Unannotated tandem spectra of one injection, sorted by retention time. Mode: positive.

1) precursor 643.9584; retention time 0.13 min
90.977 22
353.023 14
376.838 13
426.891 24
439.716 20
488.861 22
524.807 15
558.046 11
586.525 21
635.066 11
643.960 100

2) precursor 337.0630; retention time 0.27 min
132.003 3
138.053 4
156.876 1
175.047 1
178.012 3
189.064 1
203.080 4
204.025 12
205.036 1
217.060 1
221.060 1
221.091 1
233.054 2
247.070 2
277.035 1
279.057 12
293.075 2
337.063 100

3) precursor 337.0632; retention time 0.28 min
132.004 2
138.054 2
146.019 2
160.033 1
175.045 1
178.009 3
203.078 3
204.027 12
205.028 1
217.060 1
221.086 2
233.056 1
247.069 4
261.050 2
279.058 10
291.067 1
293.069 3
337.063 100

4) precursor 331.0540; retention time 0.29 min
80.951 5
157.029 5
157.070 7
162.050 6
165.024 3
187.073 5
189.086 5
211.069 5
211.113 6
225.054 5
243.059 13
253.040 4
269.050 8
270.049 9
271.025 4
287.048 16
305.067 13
331.054 100

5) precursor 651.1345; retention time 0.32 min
269.066 4
288.151 3
293.109 9
315.082 100
316.083 14
337.065 3
355.032 6
356.048 3
357.015 8
359.045 77
360.051 13
651.133 34

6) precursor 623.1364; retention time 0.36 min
206.971 4
243.063 3
287.056 10
331.049 100
332.050 10
332.995 3
333.056 5
349.054 9
393.975 4
475.991 3
477.986 9
540.007 19
541.008 3
558.020 5
623.134 42

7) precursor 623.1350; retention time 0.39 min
269.043 3
287.058 19
305.065 5
331.048 100
332.053 16
349.055 13
477.988 8
540.013 13
558.019 3
623.139 28

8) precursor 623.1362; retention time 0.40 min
243.066 5
248.916 3
269.942 4
287.061 16
305.067 8
331.048 100
331.956 4
332.050 19
335.045 3
349.061 14
415.968 4
477.987 6
540.004 17
558.008 5
623.136 44

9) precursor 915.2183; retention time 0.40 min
269.046 4
287.058 4
293.100 5
315.081 6
331.050 87
332.049 9
333.050 4
337.065 8
349.056 4
623.136 100
624.139 23
625.146 6
629.150 13

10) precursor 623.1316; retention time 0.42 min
248.981 6
287.056 23
305.064 4
311.954 4
315.081 4
331.047 100
331.954 4
332.058 13
337.058 5
349.060 12
393.970 5
413.968 5
455.988 5
475.992 9
477.989 7
540.006 28
558.019 7
623.135 46

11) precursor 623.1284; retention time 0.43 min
225.058 10
227.932 5
269.046 6
287.054 10
287.945 4
305.073 5
315.084 7
331.048 100
332.047 13
337.068 6
349.056 20
351.962 4
393.974 5
457.979 6
477.995 10
540.007 25
541.008 5
558.017 12

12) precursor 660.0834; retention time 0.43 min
276.154 3
314.944 5
315.081 100
316.084 12
317.065 5
324.996 5
350.056 7
353.031 5
470.044 4
474.033 4
528.036 7
657.990 5
660.077 3

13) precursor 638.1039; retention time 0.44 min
132.067 5
134.044 4
160.059 30
161.054 3
262.109 5
293.100 100
294.104 20
295.110 4
302.026 4
315.084 4
316.092 4
331.068 7
347.023 4
349.020 5
351.026 4

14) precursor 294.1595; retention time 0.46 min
114.057 3
132.066 31
160.062 100
161.065 7
247.095 4

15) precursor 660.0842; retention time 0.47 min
292.997 4
315.081 100
316.080 12
326.020 4
331.048 5
369.018 3
472.977 3
529.049 4
541.981 4
658.081 4

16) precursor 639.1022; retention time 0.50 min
159.930 6
160.062 76
161.024 8
258.029 3
293.099 100
293.262 4
293.352 3
294.110 20
296.114 4
315.095 9
331.056 6
347.018 5
440.853 5
455.107 4
472.988 5
477.054 6

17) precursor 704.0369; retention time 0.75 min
196.020 8
253.142 6
365.914 7
412.965 8
414.867 5
486.850 4
518.789 9
539.800 9
556.417 8
584.739 4
602.013 5
613.518 6
619.962 5
640.766 5
643.577 5
644.009 100
644.710 4
645.013 27

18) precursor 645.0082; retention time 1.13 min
156.985 38
428.847 50
431.410 100
456.882 76
460.702 81
535.694 74

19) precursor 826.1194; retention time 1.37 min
144.081 12
146.066 17
188.067 17
189.078 13
203.055 12
205.100 40
251.076 16
268.983 10
360.810 9
561.852 16
577.912 9
588.966 10
620.777 13
622.031 100
623.027 31
698.777 12
739.376 12
772.490 11

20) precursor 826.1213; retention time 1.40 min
161.018 8
164.924 7
188.071 20
205.054 7
205.100 35
249.058 15
345.993 9
413.965 6
419.898 8
457.987 5
493.093 7
620.894 9
622.031 100
623.021 8
625.051 7
644.025 8
645.029 11
708.999 7

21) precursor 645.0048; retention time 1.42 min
318.965 68
334.915 46
449.857 71
508.988 66
516.963 100
518.920 49
552.776 54
586.228 51
592.343 83
602.757 41
606.899 54
642.930 73

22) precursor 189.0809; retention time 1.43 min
118.065 7
142.062 4
144.083 15
145.081 6
146.062 100
147.065 4

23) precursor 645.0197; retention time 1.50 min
484.799 59
521.984 35
564.929 32
565.799 49
645.017 100

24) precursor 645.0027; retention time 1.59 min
358.971 100
452.928 69
498.858 69
526.671 78
554.879 91
602.010 94

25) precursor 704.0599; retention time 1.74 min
86.093 7
410.879 7
448.829 6
454.874 5
465.742 7
470.896 6
554.837 6
580.232 11
584.816 8
602.035 6
643.849 5
643.939 6
644.015 100
644.880 6
645.016 23
647.859 5
674.646 7
680.840 5

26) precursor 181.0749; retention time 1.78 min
96.972 6
113.963 17
124.054 5
141.959 25
159.952 6
181.074 100

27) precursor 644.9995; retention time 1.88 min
132.104 36
484.879 45
546.841 49
571.088 64
586.915 51
616.964 45
621.359 36
645.006 100

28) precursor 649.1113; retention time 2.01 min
127.048 9
129.104 15
215.096 9
234.075 10
402.159 9
463.027 10
474.887 9
489.173 12
514.315 9
520.725 9
550.821 9
561.614 10
563.854 10
602.126 11
616.283 14
620.790 9
637.065 10
649.106 100

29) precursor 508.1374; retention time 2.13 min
136.076 14
140.081 7
151.101 22
168.103 12
180.055 11
198.059 100
230.897 8
292.171 11
311.092 7
391.030 9
393.137 8
407.887 8
408.873 8
424.983 7
426.917 8
434.845 7
445.208 6
448.977 7

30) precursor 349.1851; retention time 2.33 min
177.110 6
187.002 8
242.004 7
247.847 8
288.944 10
291.192 6
349.184 100

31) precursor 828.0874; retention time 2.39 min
271.205 11
624.999 12
664.755 10
673.071 17
709.548 12
713.112 16
713.361 11
754.410 11
770.916 19
792.404 12
792.655 11
811.240 18
821.252 17
821.582 12
823.187 12
825.082 11
825.408 15
828.097 100

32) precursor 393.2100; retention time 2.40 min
135.002 5
257.986 9
276.873 7
303.055 5
311.999 6
312.845 10
323.011 5
348.937 6
354.221 7
368.850 3
378.179 6
393.211 100

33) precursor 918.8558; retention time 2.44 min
409.983 10
644.007 13
683.796 9
747.363 8
785.330 8
803.854 8
880.038 10
889.036 10
898.162 8
912.855 9
915.470 17
915.664 100
915.870 45
916.081 15
916.282 43
916.470 9
916.660 8
918.853 27

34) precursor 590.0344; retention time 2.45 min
88.041 23
216.102 27
240.138 100
268.130 29
337.150 44
382.174 28
497.199 31
497.608 25
518.993 23
523.244 23
576.950 27
581.271 43
581.521 33
582.638 24
585.537 60
585.774 70
586.028 29
586.280 27

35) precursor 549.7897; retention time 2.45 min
86.062 17
110.072 30
175.113 10
212.975 16
230.077 11
270.111 12
296.151 25
297.923 10
298.159 14
324.145 26
341.183 10
437.007 12
446.400 10
504.281 10
510.258 11
537.765 12
541.518 12
549.788 100

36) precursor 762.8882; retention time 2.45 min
140.068 44
202.082 52
240.136 100
241.131 45
329.146 36
378.176 39
506.860 33
525.781 36
596.280 60
709.366 39
738.769 39
741.801 49
742.215 42
759.797 36
760.216 99
760.386 55
760.687 33
760.870 46

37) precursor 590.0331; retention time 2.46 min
120.081 45
240.137 100
268.129 27
354.176 31
382.177 54
523.004 30
523.244 30
539.947 28
548.516 24
568.815 24
581.274 45
581.773 47
582.959 24
585.524 69
585.771 87
586.035 56
586.277 28
590.033 43

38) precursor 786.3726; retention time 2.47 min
135.003 10
209.059 10
240.135 18
265.045 10
271.051 12
314.167 11
480.185 11
497.206 12
594.216 12
609.923 12
631.266 10
642.870 10
697.313 10
744.894 10
756.555 10
780.704 12
781.049 14
786.375 100

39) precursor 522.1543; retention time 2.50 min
180.051 5
199.061 9
201.090 8
212.081 6
229.156 6
238.983 7
288.986 5
328.112 8
346.122 34
374.086 17
375.117 8
386.951 6
406.819 6
409.025 6
478.898 7
484.927 8
489.174 8
522.155 100

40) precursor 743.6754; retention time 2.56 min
88.043 8
230.079 6
231.113 6
240.135 6
279.227 6
480.177 5
495.840 6
497.198 6
506.268 6
561.272 6
644.023 5
680.340 17
680.848 8
695.348 5
719.004 5
737.682 13
740.863 7
743.675 100

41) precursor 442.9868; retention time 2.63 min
232.986 100
233.994 21
235.113 10
250.998 12
253.144 12
257.277 9
295.020 6
384.868 9
384.994 12
409.983 8
423.092 9
439.884 7
441.211 5

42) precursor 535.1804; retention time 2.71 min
137.847 9
199.074 12
244.076 10
265.796 11
271.069 8
279.086 100
280.924 5
340.080 12
358.071 7
361.106 8
452.996 9
463.110 8
483.067 5
499.130 7
505.066 6
510.337 5
513.914 10

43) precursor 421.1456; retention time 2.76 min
132.985 9
159.030 14
183.049 5
232.985 19
269.943 13
284.093 9
287.910 10
295.010 5
295.220 9
317.016 9
323.184 9
338.990 11
354.137 7
355.201 9
359.115 5
403.142 5
404.145 14
421.147 100

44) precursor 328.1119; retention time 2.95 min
165.926 2
167.031 4
180.032 5
182.064 3
184.138 5
212.118 6
224.912 6
231.132 4
232.918 5
252.938 4
270.915 8
279.099 3
288.008 6
295.195 6
311.143 5
313.084 8
323.133 5
328.110 100

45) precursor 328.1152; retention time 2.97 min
80.944 7
89.062 8
127.085 5
149.075 9
218.122 5
227.117 5
243.055 7
265.146 7
269.130 13
270.131 7
295.135 9
297.056 7
301.996 5
307.223 5
309.013 5
311.193 5
313.091 8
328.112 100

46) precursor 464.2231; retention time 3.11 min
204.070 5
253.195 7
255.192 6
288.159 25
289.167 12
293.077 8
297.117 17
298.134 6
369.452 7
371.699 6
373.318 5
376.191 6
398.881 5
405.210 5
425.039 6
428.014 6
429.216 5
464.217 100

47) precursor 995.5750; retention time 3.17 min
120.081 30
127.088 28
138.055 46
159.094 37
186.078 25
204.091 100
274.093 66
292.105 24
980.076 26
990.334 30
991.489 25
991.982 33
992.208 24
992.282 30
992.369 57
992.726 28
994.008 25
995.579 41

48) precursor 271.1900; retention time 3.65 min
106.086 4
125.059 4
144.990 5
195.056 7
195.136 5
201.061 8
228.839 3
249.154 5
271.191 100

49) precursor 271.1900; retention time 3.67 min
102.948 15
135.043 11
143.013 5
164.114 8
173.059 7
186.828 9
189.121 10
195.141 8
221.880 7
248.899 9
256.266 9
271.193 100

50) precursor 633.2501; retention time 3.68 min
80.949 39
123.078 32
140.050 35
253.097 33
273.120 31
298.135 40
299.102 34
299.140 100
301.130 62
313.122 40
315.149 34
366.124 30
375.102 36
429.158 36
430.163 35
456.309 51
482.792 36
541.903 32

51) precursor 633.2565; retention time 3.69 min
187.091 4
190.085 6
271.152 4
286.135 13
293.012 5
299.143 31
327.129 4
361.320 5
413.179 4
427.138 8
429.163 10
436.792 5
456.304 4
533.250 5
541.019 4
573.327 4
615.242 6
633.260 100

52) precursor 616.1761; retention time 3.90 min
147.074 7
149.191 7
281.010 8
288.961 8
289.948 8
348.893 8
349.973 9
471.425 8
498.151 14
557.156 9
570.561 8
572.017 8
595.268 8
599.247 8
613.315 8
614.122 8
614.197 12
616.175 100

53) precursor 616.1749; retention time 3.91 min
213.062 5
248.976 4
250.953 7
285.128 5
311.942 5
370.088 4
460.808 6
477.064 6
497.139 5
498.152 9
527.458 4
531.185 6
539.997 5
557.160 32
558.158 14
597.036 5
614.185 8
616.175 100

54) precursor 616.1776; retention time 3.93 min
83.023 2
430.662 2
495.286 2
496.150 4
498.152 2
499.153 2
512.188 2
533.166 2
540.001 4
557.041 2
557.162 8
558.167 7
559.173 3
572.205 2
575.060 3
595.119 2
614.185 12
616.177 100

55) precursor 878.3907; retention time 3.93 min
160.099 8
247.158 8
298.174 6
308.129 100
309.131 9
563.551 6
593.264 30
594.264 24
595.261 9
599.279 6
652.209 6
763.295 6
796.023 6
829.929 6
847.431 6
869.781 12
873.101 14
875.965 12

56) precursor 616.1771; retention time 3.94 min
167.942 3
189.066 2
206.972 2
219.133 3
272.942 2
299.130 3
383.240 3
388.383 2
477.989 2
494.181 3
498.149 16
500.157 4
557.164 8
558.017 3
558.171 10
590.219 3
614.195 4
616.178 100

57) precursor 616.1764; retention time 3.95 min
149.018 2
158.985 1
164.925 1
203.973 1
276.086 1
297.125 2
333.202 1
415.978 2
419.271 2
483.107 1
496.143 1
498.152 8
499.161 3
557.165 13
558.165 8
559.182 2
614.180 8
616.178 100

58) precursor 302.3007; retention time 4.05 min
123.114 63
185.058 39
261.130 90
283.259 83
284.291 100
292.134 80

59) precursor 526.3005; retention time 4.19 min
95.085 10
164.015 7
184.085 8
307.253 7
315.266 7
318.941 8
341.299 7
349.269 7
361.268 7
385.276 100
386.278 25
387.283 9
390.868 10
398.371 11
413.739 9
420.054 9
489.321 9
508.280 7

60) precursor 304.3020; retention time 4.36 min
91.054 8
92.060 7
109.107 10
182.915 8
187.146 11
207.218 7
208.077 5
212.241 8
213.247 11
219.864 9
245.145 6
264.039 8
286.228 10
304.304 100

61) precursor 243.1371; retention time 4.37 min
101.023 7
116.971 8
117.959 10
128.988 7
178.962 6
187.073 6
203.167 5
215.042 9
217.907 14
220.907 13
238.880 14
240.868 5
243.137 100

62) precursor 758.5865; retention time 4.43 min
125.003 8
184.076 100
204.076 7
361.915 8
421.294 9
553.629 7
560.629 8
577.517 7
608.279 8
612.311 7
625.354 8
630.610 9
640.010 7
649.116 6
650.948 6
712.001 9
714.969 12
731.802 7

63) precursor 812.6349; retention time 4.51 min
130.066 8
172.978 9
184.077 100
185.077 10
262.243 8
269.120 8
444.838 8
547.633 6
561.287 6
563.961 8
573.800 8
699.724 7
722.875 9
764.005 7
783.952 6
785.922 7
808.587 7
810.600 16

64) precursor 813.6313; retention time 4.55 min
102.054 10
120.082 11
169.128 7
184.075 100
185.078 9
186.074 8
239.099 12
318.794 8
371.228 8
398.896 9
405.288 8
481.993 8
491.733 9
660.351 7
711.290 8
712.882 9
810.595 22
811.749 20

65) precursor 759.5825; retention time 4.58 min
130.977 5
137.136 4
147.117 5
164.918 5
184.074 100
264.265 4
361.238 5
440.194 5
448.238 4
543.466 4
555.775 4
623.499 6
640.600 4
684.344 4
704.907 4
728.358 5
735.021 4
745.256 4

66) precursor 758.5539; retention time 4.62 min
184.075 100
203.119 3
505.349 3
553.056 4
642.142 4
755.239 4

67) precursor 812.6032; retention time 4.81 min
184.075 100
185.080 8
187.085 3
301.134 5
329.159 3
460.988 4
626.523 6
707.330 3
745.066 5
797.629 3
808.592 3
812.611 17

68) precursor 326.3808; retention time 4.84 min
95.015 7
97.101 7
184.076 5
186.224 10
187.219 8
202.869 6
212.143 5
233.877 4
243.882 9
247.238 5
257.983 7
261.892 13
263.892 7
265.214 4
283.053 7
283.265 5
310.289 7
326.380 100

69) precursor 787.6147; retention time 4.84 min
184.075 100
770.462 3
787.608 21

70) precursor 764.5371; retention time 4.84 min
142.029 9
184.075 100
185.085 10
361.270 10
467.339 9
582.759 9
623.505 75
624.504 42
625.501 11
645.129 11
652.819 9
685.864 10
751.198 10
760.613 10
761.377 9
761.586 47
762.584 21
762.629 9

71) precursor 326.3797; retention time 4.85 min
78.003 5
116.074 4
141.094 6
143.092 4
184.072 6
186.221 12
188.008 3
204.870 5
212.881 4
217.144 4
230.857 5
242.766 4
245.880 3
284.271 3
285.273 3
288.240 4
309.215 3
326.381 100

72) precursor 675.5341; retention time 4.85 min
137.131 8
184.074 100
184.885 10
185.080 9
186.083 8
270.861 8
283.193 7
323.016 7
343.949 7
356.222 8
435.328 7
458.859 7
507.293 7
512.001 6
538.154 7
559.563 7
589.195 10
675.532 14

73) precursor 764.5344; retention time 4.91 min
167.219 6
184.020 6
184.076 100
185.077 8
265.203 5
333.120 5
408.354 7
512.106 6
623.505 43
624.502 20
625.507 10
662.715 5
706.750 5
723.975 6
760.588 14
761.583 16
762.597 6
764.529 9

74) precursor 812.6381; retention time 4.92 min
184.048 5
184.075 100
185.078 12
626.513 3
627.538 4
749.509 4
808.591 9
809.569 5
810.597 11

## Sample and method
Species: Homo sapiens
Instrument: maXis
Preparation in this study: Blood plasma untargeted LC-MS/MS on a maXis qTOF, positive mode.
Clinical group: before antibiotics
Method: LC-MS/MS positive mode maXis
Time: 240 min after dosing
Treatment: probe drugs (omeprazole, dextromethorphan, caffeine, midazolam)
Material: blood plasma
Data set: INN - Drug Metabolism Blood
